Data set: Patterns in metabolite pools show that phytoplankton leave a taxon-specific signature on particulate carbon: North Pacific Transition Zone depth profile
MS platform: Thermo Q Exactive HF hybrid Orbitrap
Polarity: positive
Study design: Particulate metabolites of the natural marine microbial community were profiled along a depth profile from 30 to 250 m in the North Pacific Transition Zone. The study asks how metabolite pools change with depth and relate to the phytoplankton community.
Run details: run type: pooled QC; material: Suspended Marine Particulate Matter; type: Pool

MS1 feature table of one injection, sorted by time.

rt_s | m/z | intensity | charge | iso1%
831 | 123.007 | 4.5e4 | - | -
831 | 115.123 | 4.3e4 | - | -
831 | 126.077 | 4.0e4 | - | -
831 | 187.127 | 3.9e4 | - | -
831 | 127.070 | 3.6e4 | - | -
832 | 542.941 | 1.2e5 | - | -
832 | 440.996 | 4.9e4 | - | -
832 | 139.028 | 4.8e4 | - | -
832 | 127.062 | 3.9e4 | - | -
832 | 333.082 | 3.4e4 | - | -
832 | 353.207 | 3.2e4 | - | -
833 | 181.052 | 7.3e4 | - | -
833 | 99.092 | 3.5e4 | - | -
833 | 108.056 | 3.2e4 | - | -
833 | 817.822 | 3.1e4 | - | -
834 | 115.060 | 6.7e4 | - | -
834 | 98.061 | 3.1e4 | - | -
835 | 82.053 | 3.4e4 | - | -
835 | 190.108 | 3.3e4 | - | -
836 | 439.994 | 1.2e5 | - | -
836 | 454.961 | 5.3e4 | - | -
836 | 217.108 | 4.1e4 | - | -
837 | 193.063 | 8.0e4 | - | -
838 | 189.062 | 4.0e4 | - | -
838 | 213.094 | 3.4e4 | - | -
838 | 185.096 | 3.2e4 | - | -
838 | 108.058 | 3.2e4 | - | -
839 | 115.060 | 7.8e4 | - | -
839 | 181.048 | 5.6e4 | - | -
839 | 153.039 | 3.7e4 | - | -
839 | 156.138 | 3.5e4 | - | -
839 | 64.065 | 3.4e4 | - | -
839 | 272.010 | 3.3e4 | - | -
839 | 327.001 | 3.2e4 | - | -
840 | 142.048 | 4.5e4 | - | -
840 | 222.024 | 3.7e4 | - | -
840 | 122.097 | 3.4e4 | - | -
840 | 603.894 | 3.3e4 | - | -
841 | 143.011 | 7.3e4 | - | -
841 | 115.095 | 3.5e4 | - | -
841 | 105.034 | 3.0e4 | - | -
842 | 352.980 | 8.4e4 | - | -
842 | 102.055 | 3.3e4 | - | -
843 | 183.073 | 7.0e4 | - | -
843 | 280.999 | 5.4e4 | - | -
843 | 139.028 | 5.0e4 | - | -
843 | 353.981 | 4.6e4 | - | -
843 | 267.977 | 4.0e4 | - | -
843 | 139.050 | 3.6e4 | - | -
844 | 438.998 | 1.3e5 | - | -
844 | 167.050 | 5.9e4 | - | -
844 | 280.002 | 4.5e4 | - | -
844 | 208.074 | 4.5e4 | - | -
844 | 155.082 | 3.4e4 | - | -
845 | 166.082 | 9.8e4 | - | -
845 | 649.883 | 6.8e4 | - | -
845 | 710.879 | 4.4e4 | 1 | 53
845 | 180.113 | 3.4e4 | - | -
845 | 185.032 | 3.0e4 | - | -
845 | 256.264 | 3.0e4 | - | -
846 | 143.067 | 1.3e5 | - | -
846 | 154.005 | 3.1e4 | - | -
848 | 328.978 | 8.0e4 | - | -
848 | 144.052 | 5.4e4 | - | -
848 | 289.000 | 3.8e4 | - | -
848 | 199.181 | 3.3e4 | - | -
848 | 74.072 | 7.5e4 | - | -
848 | 399.969 | 4.0e4 | - | -
848 | 627.911 | 3.9e4 | - | -
848 | 160.012 | 3.8e4 | - | -
849 | 183.994 | 3.2e4 | - | -
850 | 150.091 | 3.1e4 | - | -
851 | 140.067 | 1.5e5 | - | -
851 | 181.082 | 8.4e4 | - | -
851 | 733.852 | 3.7e4 | - | -
851 | 128.071 | 3.6e4 | - | -
852 | 134.118 | 3.2e4 | - | -
852 | 72.045 | 3.1e4 | - | -
853 | 272.009 | 3.4e4 | - | -
853 | 82.066 | 3.1e4 | - | -
854 | 647.884 | 7.0e4 | - | -
854 | 158.027 | 3.6e4 | - | -
854 | 143.030 | 3.4e4 | - | -
855 | 397.972 | 8.0e4 | - | -
855 | 85.077 | 5.0e4 | - | -
855 | 650.884 | 4.3e4 | - | -
855 | 456.959 | 3.8e4 | - | -
855 | 105.034 | 3.6e4 | - | -
855 | 276.093 | 3.4e4 | - | -
855 | 190.098 | 3.0e4 | - | -
856 | 224.037 | 1.2e5 | - | -
856 | 396.037 | 3.5e4 | - | -
856 | 144.102 | 3.5e4 | - | -
856 | 201.044 | 3.4e4 | - | -
857 | 88.051 | 3.5e4 | - | -
858 | 202.040 | 7.7e4 | - | -
858 | 101.026 | 7.1e4 | - | -
858 | 139.028 | 4.0e4 | - | -
858 | 225.038 | 3.8e4 | - | -
858 | 168.050 | 3.8e4 | - | -
858 | 180.102 | 3.0e4 | - | -
859 | 209.070 | 5.2e4 | - | -
859 | 104.082 | 3.2e4 | - | -
861 | 182.024 | 1.3e5 | - | -
861 | 312.016 | 6.0e4 | - | -
861 | 233.981 | 5.6e4 | - | -
861 | 184.057 | 5.2e4 | - | -
861 | 232.984 | 4.8e4 | - | -
861 | 203.037 | 4.7e4 | - | -
861 | 226.034 | 4.2e4 | - | -
861 | 150.112 | 3.8e4 | - | -
862 | 140.021 | 1.4e5 | - | -
862 | 115.059 | 1.1e5 | - | -
862 | 125.020 | 9.0e4 | - | -
862 | 223.987 | 4.9e4 | - | -
862 | 186.028 | 4.4e4 | - | -
862 | 496.918 | 3.4e4 | - | -
862 | 193.109 | 3.3e4 | - | -
862 | 126.091 | 3.1e4 | - | -
863 | 140.004 | 2.0e5 | - | -
863 | 271.008 | 1.7e5 | - | -
863 | 164.611 | 4.6e4 | - | -
863 | 122.689 | 3.8e4 | - | -
863 | 85.040 | 3.7e4 | - | -
863 | 603.895 | 3.1e4 | - | -
863 | 65.012 | 3.1e4 | - | -
864 | 124.038 | 2.1e5 | - | -
864 | 165.051 | 1.1e5 | - | -
864 | 115.060 | 8.8e4 | - | -
864 | 240.998 | 8.2e4 | - | -
864 | 140.025 | 4.8e4 | - | -
864 | 134.071 | 4.0e4 | - | -
865 | 183.036 | 7.7e4 | - | -
865 | 350.017 | 6.4e4 | - | -
865 | 106.038 | 5.4e4 | - | -
865 | 249.185 | 3.5e4 | - | -
865 | 229.016 | 3.4e4 | - | -
865 | 190.098 | 3.2e4 | - | -
865 | 134.118 | 3.1e4 | - | -
866 | 318.112 | 6.4e4 | - | -
866 | 85.051 | 5.6e4 | - | -
866 | 126.077 | 5.3e4 | - | -
866 | 209.026 | 4.7e4 | - | -
866 | 157.029 | 9.5e4 | - | -
866 | 329.964 | 4.3e4 | - | -
866 | 234.077 | 3.9e4 | - | -
866 | 401.247 | 3.6e4 | - | -
866 | 206.078 | 3.2e4 | - | -
867 | 178.083 | 7.2e4 | - | -
867 | 194.887 | 6.0e4 | - | -
867 | 116.082 | 5.9e4 | - | -
867 | 271.974 | 4.4e4 | - | -
867 | 181.108 | 4.2e4 | - | -
867 | 523.896 | 3.8e4 | - | -
867 | 190.108 | 3.6e4 | - | -
867 | 124.112 | 3.4e4 | - | -
867 | 190.050 | 3.3e4 | - | -
867 | 155.107 | 3.0e4 | - | -
868 | 142.054 | 2.2e5 | - | -
868 | 183.098 | 2.1e5 | - | -
868 | 270.012 | 1.8e5 | - | -
868 | 194.060 | 1.1e5 | - | -
868 | 442.869 | 1.1e5 | - | -
868 | 186.160 | 7.3e4 | - | -
868 | 142.002 | 7.0e4 | - | -
868 | 203.150 | 7.0e4 | - | -
868 | 503.912 | 6.3e4 | - | -
868 | 628.909 | 5.0e4 | - | -
868 | 395.008 | 5.0e4 | - | -
868 | 308.991 | 4.6e4 | - | -
868 | 185.032 | 3.6e4 | - | -
868 | 138.091 | 3.6e4 | - | -
868 | 732.855 | 3.5e4 | - | -
869 | 155.982 | 1.6e5 | - | -
869 | 199.006 | 1.2e5 | - | -
869 | 398.968 | 7.3e4 | - | -
869 | 416.978 | 5.2e4 | - | -
869 | 150.051 | 4.6e4 | - | -
869 | 208.039 | 4.5e4 | - | -
869 | 316.995 | 4.1e4 | - | -
869 | 480.940 | 3.7e4 | - | -
869 | 126.075 | 3.6e4 | - | -
869 | 141.014 | 3.6e4 | - | -
869 | 413.997 | 3.3e4 | - | -
869 | 353.207 | 3.0e4 | - | -
870 | 84.012 | 1.5e5 | - | -
870 | 152.039 | 8.4e4 | - | -
870 | 102.022 | 7.5e4 | - | -
870 | 139.050 | 4.5e4 | - | -
870 | 143.030 | 3.8e4 | - | -
870 | 180.113 | 3.7e4 | - | -
870 | 277.088 | 3.4e4 | - | -
870 | 228.123 | 3.3e4 | - | -
872 | 236.916 | 8.9e4 | - | -
872 | 499.952 | 6.7e4 | - | -
872 | 109.101 | 5.1e4 | - | -
872 | 127.062 | 4.1e4 | - | -
872 | 545.939 | 3.9e4 | - | -
872 | 133.105 | 3.5e4 | - | -
872 | 175.098 | 3.2e4 | - | -
873 | 83.015 | 1.3e5 | - | -
873 | 280.263 | 8.5e4 | - | -
873 | 543.942 | 7.2e4 | - | -
873 | 500.949 | 6.9e4 | - | -
873 | 110.009 | 6.6e4 | - | -
873 | 147.977 | 6.2e4 | - | -
873 | 126.035 | 4.4e4 | - | -
873 | 100.040 | 4.4e4 | - | -
873 | 72.045 | 3.6e4 | - | -
874 | 115.059 | 7.5e4 | - | -
874 | 183.036 | 7.3e4 | - | -
874 | 118.035 | 6.8e4 | - | -
874 | 139.028 | 6.4e4 | - | -
874 | 279.159 | 5.3e4 | - | -
874 | 277.199 | 4.0e4 | - | -
874 | 74.033 | 3.6e4 | - | -
874 | 120.102 | 3.6e4 | - | -
874 | 140.118 | 3.6e4 | - | -
874 | 185.096 | 3.5e4 | - | -
874 | 605.892 | 3.4e4 | - | -
874 | 76.076 | 3.3e4 | - | -
874 | 157.097 | 3.2e4 | - | -
875 | 141.001 | 3.7e4 | - | -
875 | 199.181 | 3.7e4 | - | -
875 | 238.915 | 3.4e4 | - | -
875 | 160.012 | 3.4e4 | - | -
875 | 74.531 | 3.4e4 | - | -
875 | 167.107 | 3.3e4 | - | -
876 | 140.056 | 4.0e4 | - | -
876 | 193.108 | 3.4e4 | - | -
876 | 231.983 | 1.3e5 | - | -
876 | 498.951 | 9.6e4 | - | -
876 | 167.013 | 9.5e4 | - | -
876 | 315.999 | 8.1e4 | - | -
876 | 147.113 | 4.1e4 | - | -
876 | 152.071 | 3.3e4 | - | -
876 | 167.007 | 3.0e4 | - | -
877 | 414.980 | 1.1e5 | - | -
877 | 115.095 | 3.9e4 | - | -
878 | 501.914 | 8.2e4 | - | -
878 | 502.915 | 5.7e4 | - | -
878 | 206.077 | 3.3e4 | - | -
878 | 187.999 | 3.2e4 | - | -
879 | 396.970 | 1.7e5 | - | -
879 | 158.015 | 1.2e5 | - | -
879 | 185.026 | 1.1e5 | - | -
879 | 167.062 | 7.4e4 | - | -
879 | 648.885 | 5.6e4 | - | -
879 | 129.077 | 4.0e4 | - | -
879 | 733.853 | 3.5e4 | - | -
879 | 97.065 | 3.3e4 | - | -
880 | 369.050 | 9.9e4 | - | -
880 | 243.016 | 6.2e4 | - | -
880 | 97.001 | 3.0e4 | - | -
881 | 87.092 | 1.3e5 | - | -
881 | 279.001 | 8.1e4 | - | -
881 | 170.118 | 3.7e4 | - | -
881 | 197.995 | 3.7e4 | - | -
881 | 156.038 | 3.3e4 | - | -
884 | 278.212 | 5.4e4 | - | -
884 | 142.048 | 4.2e4 | - | -
884 | 199.181 | 4.0e4 | - | -
884 | 117.102 | 3.2e4 | - | -
885 | 143.055 | 6.7e4 | - | -
885 | 165.102 | 4.9e4 | - | -
885 | 95.086 | 4.0e4 | - | -
885 | 282.970 | 5.4e4 | - | -
885 | 217.107 | 3.9e4 | - | -
885 | 356.938 | 3.9e4 | - | -
885 | 228.069 | 3.4e4 | - | -
886 | 224.979 | 1.9e5 | - | -
886 | 286.967 | 7.7e4 | - | -
886 | 327.027 | 5.4e4 | - | -
886 | 142.098 | 4.9e4 | - | -
887 | 188.958 | 2.1e5 | - | -
887 | 214.100 | 1.0e5 | - | -
887 | 283.283 | 6.0e4 | - | -
887 | 104.082 | 3.6e4 | - | -
887 | 156.138 | 3.3e4 | - | -
888 | 137.983 | 2.0e5 | - | -
888 | 406.984 | 8.9e4 | - | -
888 | 405.988 | 8.0e4 | - | -
888 | 335.964 | 5.3e4 | - | -
889 | 711.892 | 2.0e5 | - | -
889 | 512.897 | 1.6e5 | - | -
889 | 711.991 | 1.1e5 | - | -
889 | 115.058 | 1.1e5 | - | -
889 | 724.857 | 6.5e4 | - | -
889 | 462.979 | 6.3e4 | - | -
889 | 680.884 | 5.2e4 | - | -
889 | 209.048 | 4.5e4 | - | -
889 | 266.006 | 3.6e4 | - | -
889 | 310.952 | 3.4e4 | - | -
890 | 626.889 | 2.1e5 | 1 | 35
890 | 463.925 | 1.8e5 | 1 | 30
890 | 134.025 | 1.6e5 | - | -
890 | 345.989 | 1.4e5 | - | -
890 | 295.976 | 1.4e5 | - | -
890 | 320.988 | 1.4e5 | - | -
890 | 690.971 | 1.2e5 | - | -
890 | 596.996 | 1.1e5 | - | -
890 | 497.866 | 1.1e5 | - | -
890 | 280.958 | 9.4e4 | - | -
890 | 597.959 | 8.7e4 | - | -
890 | 535.507 | 5.8e4 | - | -
890 | 704.851 | 5.3e4 | - | -
890 | 512.879 | 5.1e4 | - | -
890 | 409.932 | 4.9e4 | - | -
890 | 278.211 | 4.1e4 | - | -
890 | 136.076 | 3.5e4 | - | -
890 | 190.050 | 3.4e4 | - | -
891 | 765.494 | 1.7e5 | 1 | 70
891 | 470.883 | 1.5e5 | - | -
891 | 678.887 | 1.1e5 | - | -
891 | 598.893 | 1.1e5 | - | -
891 | 563.893 | 9.6e4 | - | -
891 | 625.840 | 8.1e4 | - | -
891 | 826.885 | 7.9e4 | - | -
891 | 759.453 | 7.1e4 | - | -
891 | 655.832 | 6.6e4 | - | -
891 | 241.004 | 6.4e4 | - | -
891 | 179.010 | 6.2e4 | - | -
891 | 713.888 | 5.6e4 | - | -
891 | 458.883 | 5.4e4 | - | -
891 | 712.953 | 4.9e4 | - | -
891 | 600.890 | 4.8e4 | - | -
891 | 819.844 | 4.6e4 | - | -
891 | 396.901 | 3.9e4 | - | -
891 | 612.860 | 3.8e4 | - | -
891 | 98.060 | 3.2e4 | - | -
892 | 395.950 | 2.2e5 | - | -
892 | 814.902 | 1.9e5 | - | -
892 | 585.861 | 1.8e5 | - | -
892 | 815.851 | 1.7e5 | 1 | 36
892 | 364.013 | 1.7e5 | - | -
892 | 116.001 | 1.6e5 | - | -
892 | 247.025 | 1.6e5 | - | -
892 | 134.027 | 1.5e5 | - | -
892 | 880.488 | 1.3e5 | 1 | 86
892 | 577.973 | 1.1e5 | - | -
892 | 321.984 | 9.7e4 | - | -
892 | 875.445 | 8.9e4 | - | -
892 | 369.943 | 8.8e4 | - | -
892 | 483.900 | 8.2e4 | - | -
892 | 111.039 | 8.1e4 | - | -
892 | 816.949 | 7.5e4 | - | -
892 | 874.445 | 6.8e4 | - | -
892 | 236.985 | 6.7e4 | - | -
892 | 368.905 | 6.5e4 | - | -
892 | 482.002 | 5.7e4 | - | -
892 | 701.905 | 5.3e4 | - | -
892 | 347.984 | 4.2e4 | - | -
892 | 270.279 | 4.2e4 | - | -
892 | 707.797 | 3.7e4 | - | -
892 | 569.838 | 3.7e4 | - | -
892 | 205.994 | 3.5e4 | - | -
892 | 538.894 | 3.2e4 | - | -
893 | 135.032 | 2.1e5 | - | -
893 | 370.939 | 1.9e5 | - | -
893 | 813.905 | 1.6e5 | - | -
893 | 610.863 | 9.3e4 | - | -
893 | 817.948 | 6.8e4 | - | -
893 | 800.821 | 4.9e4 | - | -
893 | 832.875 | 3.7e4 | - | -
893 | 167.154 | 3.3e4 | - | -
893 | 252.964 | 1.5e5 | - | -
893 | 683.830 | 1.1e5 | 1 | 47
893 | 650.500 | 9.2e4 | - | -
893 | 354.924 | 5.8e4 | - | -
893 | 487.895 | 5.7e4 | - | -
893 | 657.829 | 5.4e4 | - | -
893 | 700.907 | 4.2e4 | - | -
893 | 153.091 | 3.7e4 | - | -
893 | 479.902 | 3.6e4 | - | -
894 | 611.860 | 1.5e5 | - | -
894 | 498.863 | 1.2e5 | - | -
894 | 602.889 | 1.0e5 | - | -
894 | 94.544 | 1.0e5 | - | -
894 | 295.988 | 9.0e4 | - | -
894 | 374.932 | 6.8e4 | - | -
894 | 651.499 | 6.6e4 | - | -
894 | 726.854 | 6.2e4 | - | -
894 | 570.833 | 5.2e4 | - | -
894 | 337.022 | 4.5e4 | - | -
894 | 449.900 | 4.4e4 | - | -
894 | 124.076 | 4.3e4 | - | -
894 | 95.086 | 4.0e4 | - | -
894 | 199.181 | 3.6e4 | - | -
895 | 252.977 | 2.0e5 | - | -
895 | 537.893 | 1.3e5 | - | -
895 | 444.867 | 1.1e5 | - | -
895 | 261.005 | 8.2e4 | - | -
895 | 82.538 | 8.0e4 | - | -
895 | 510.846 | 7.7e4 | - | -
895 | 514.894 | 7.6e4 | - | -
895 | 436.879 | 5.9e4 | - | -
895 | 179.981 | 5.3e4 | - | -
895 | 716.835 | 4.6e4 | - | -
895 | 162.971 | 4.0e4 | - | -
895 | 367.007 | 3.3e4 | - | -
